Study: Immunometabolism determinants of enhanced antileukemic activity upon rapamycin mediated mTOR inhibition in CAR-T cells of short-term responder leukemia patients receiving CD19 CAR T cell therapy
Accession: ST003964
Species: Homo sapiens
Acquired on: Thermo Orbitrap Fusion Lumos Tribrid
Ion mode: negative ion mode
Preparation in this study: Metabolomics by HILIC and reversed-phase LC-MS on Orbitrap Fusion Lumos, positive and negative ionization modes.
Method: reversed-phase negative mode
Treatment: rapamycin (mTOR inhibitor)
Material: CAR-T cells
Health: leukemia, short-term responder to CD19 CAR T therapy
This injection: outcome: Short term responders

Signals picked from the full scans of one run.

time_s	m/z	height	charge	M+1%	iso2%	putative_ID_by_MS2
958	241.010	9.5e5	-	-	-
959	132.923	4.9e6	-	-	-
959	144.923	1.0e7	-	-	-
959	100.934	8.9e6	-	-	-
959	115.921	8.2e6	-	-	-
959	101.934	1.1e6	-	-	-
960	145.924	1.2e6	-	-	-
960	116.928	1.2e7	-	-	-
961	387.026	1.1e6	-	-	-
963	451.039	8.0e5	-	-	-
964	373.010	1.8e6	-	-	-
965	291.007	9.7e5	-	-	-
965	259.001	9.3e5	-	-	-
971	405.017	2.0e6	-	-	-
971	351.008	1.2e6	-	-	-
971	358.995	2.0e6	-	-	-
978	453.395	1.1e6	1	23	-
980	144.992	7.4e5	-	-	-
981	116.929	7.5e6	-	-	-
982	391.001	2.2e6	1	11	-
990	324.992	9.8e5	-	-	-
990	368.999	1.5e6	-	-	-
990	423.385	1.3e6	1	25	-
991	354.983	8.2e5	-	-	-
992	380.998	8.1e5	-	-	-
992	325.184	2.3e6	1	20	-	C18H29O3S-
992	428.999	7.8e5	-	-	-
993	355.000	8.8e5	-	-	-
994	423.008	2.3e6	-	-	-
994	418.996	1.6e6	-	-	-
994	339.200	1.4e6	-	-	-
994	307.000	1.1e6	-	-	-
994	370.995	8.2e5	-	-	-
994	415.021	1.0e6	-	-	-
994	463.002	8.4e5	-	-	-
995	311.169	3.3e6	-	-	-	C17H27O3S-
996	339.007	1.3e6	-	-	-
996	382.995	7.7e5	-	-	-
996	430.996	7.7e5	-	-	-
996	397.011	7.5e5	-	-	-
998	389.005	1.5e6	-	-	-
998	449.006	1.0e6	-	-	-
998	365.004	9.2e5	-	-	-
998	493.012	8.2e5	-	-	-
998	461.006	7.8e5	-	-	-
998	435.027	7.6e5	-	-	-
999	455.014	2.0e6	-	-	-
999	401.005	1.6e6	-	-	-
999	437.023	1.5e6	-	-	-
999	465.018	1.4e6	-	-	-
999	421.012	1.3e6	-	-	-
999	417.000	1.1e6	-	-	-
999	439.002	1.0e6	-	-	-
999	367.002	9.7e5	-	-	-
999	447.027	9.6e5	-	-	-
999	384.993	9.5e5	-	-	-
999	547.021	9.1e5	-	-	-
999	415.002	8.9e5	-	-	-
999	363.007	8.6e5	-	-	-
999	286.993	8.5e5	-	-	-
999	463.022	8.4e5	-	-	-
999	411.009	8.3e5	-	-	-
999	479.034	8.2e5	-	-	-
999	467.014	7.9e5	-	-	-
999	499.003	7.9e5	-	-	-
999	344.997	7.8e5	-	-	-
999	477.018	7.4e5	-	-	-
999	396.993	7.4e5	-	-	-
999	302.988	7.4e5	-	-	-
999	265.148	3.3e6	1	13	-	C12H26O4S [M-H]-
999	356.998	2.1e6	-	-	-
999	451.002	1.6e6	1	14	-
999	433.012	1.6e6	-	-	-
999	483.008	1.6e6	1	19	-
999	408.992	1.3e6	-	-	-
999	386.989	1.2e6	-	-	-
999	383.014	1.2e6	-	-	-
999	376.985	1.1e6	-	-	-
999	399.008	1.1e6	-	-	-
999	481.012	1.1e6	-	-	-
999	403.021	9.7e5	-	-	-
999	406.996	9.6e5	-	-	-
999	471.009	9.4e5	-	-	-
999	453.018	9.4e5	-	-	-
999	431.015	9.3e5	-	-	-
999	403.002	9.2e5	-	-	-
999	322.994	9.0e5	-	-	-
999	485.024	9.0e5	-	-	-
999	468.993	8.9e5	-	-	-
999	413.005	8.6e5	-	-	-
999	334.995	8.3e5	-	-	-
999	280.984	8.1e5	-	-	-
999	350.989	7.8e5	-	-	-
999	374.989	7.8e5	-	-	-
999	466.996	7.8e5	-	-	-
999	531.009	7.8e5	-	-	-
999	331.001	7.4e5	-	-	-
1000	487.020	1.4e6	-	-	-
1000	435.008	9.2e5	-	-	-
1000	495.008	8.1e5	-	-	-
